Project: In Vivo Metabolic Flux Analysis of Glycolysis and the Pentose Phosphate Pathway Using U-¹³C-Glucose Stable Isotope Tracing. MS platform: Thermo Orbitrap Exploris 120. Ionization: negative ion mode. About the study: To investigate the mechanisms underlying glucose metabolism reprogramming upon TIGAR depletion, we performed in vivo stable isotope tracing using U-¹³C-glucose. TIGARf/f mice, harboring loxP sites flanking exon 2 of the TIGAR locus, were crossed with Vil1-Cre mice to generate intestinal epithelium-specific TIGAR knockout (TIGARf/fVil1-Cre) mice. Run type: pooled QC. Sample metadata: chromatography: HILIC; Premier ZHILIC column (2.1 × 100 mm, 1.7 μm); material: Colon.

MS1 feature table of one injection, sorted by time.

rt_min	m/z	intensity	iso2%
5.37	270.8777	1.4e5	-
5.37	206.9582	1.3e5	-
5.37	266.9400	1.2e5	-
5.37	204.9791	1.1e5	-
5.37	330.9878	1.1e5	-
5.37	169.9551	9.8e4	-
5.37	308.0820	9.7e4	-
5.37	180.8827	7.8e4	-
5.37	324.9799	7.2e4	-
5.37	255.0723	6.4e4	-
5.37	159.9913	5.8e4	-
5.37	213.0517	5.7e4	-
5.37	316.0342	5.4e4	-
5.37	174.0125	5.1e4	-
5.37	264.0726	4.1e4	-
5.38	231.9555	3.4e5	-
5.38	343.9668	2.9e5	-
5.38	225.0992	2.5e5	-
5.38	342.9693	2.4e5	-
5.38	187.0725	1.5e5	-
5.38	359.9409	1.5e5	-
5.38	303.0236	1.5e5	-
5.38	280.1040	1.3e5	-
5.38	228.9446	1.2e5	-
5.38	358.9432	1.2e5	-
5.38	304.0785	1.1e5	-
5.38	203.9811	1.1e5	-
5.38	344.9654	1.1e5	-
5.38	251.9642	7.8e4	-
5.38	300.9401	7.6e4	-
5.38	360.9980	7.3e4	-
5.38	198.9918	6.6e4	-
5.38	212.9498	5.6e4	-
5.38	366.8652	5.5e4	-
5.38	170.9392	5.0e4	-
5.38	160.0075	4.9e4	-
5.38	309.1740	4.4e4	-
5.38	266.0050	4.0e4	-
5.39	328.0583	1.6e5	-
5.39	357.9826	1.5e5	-
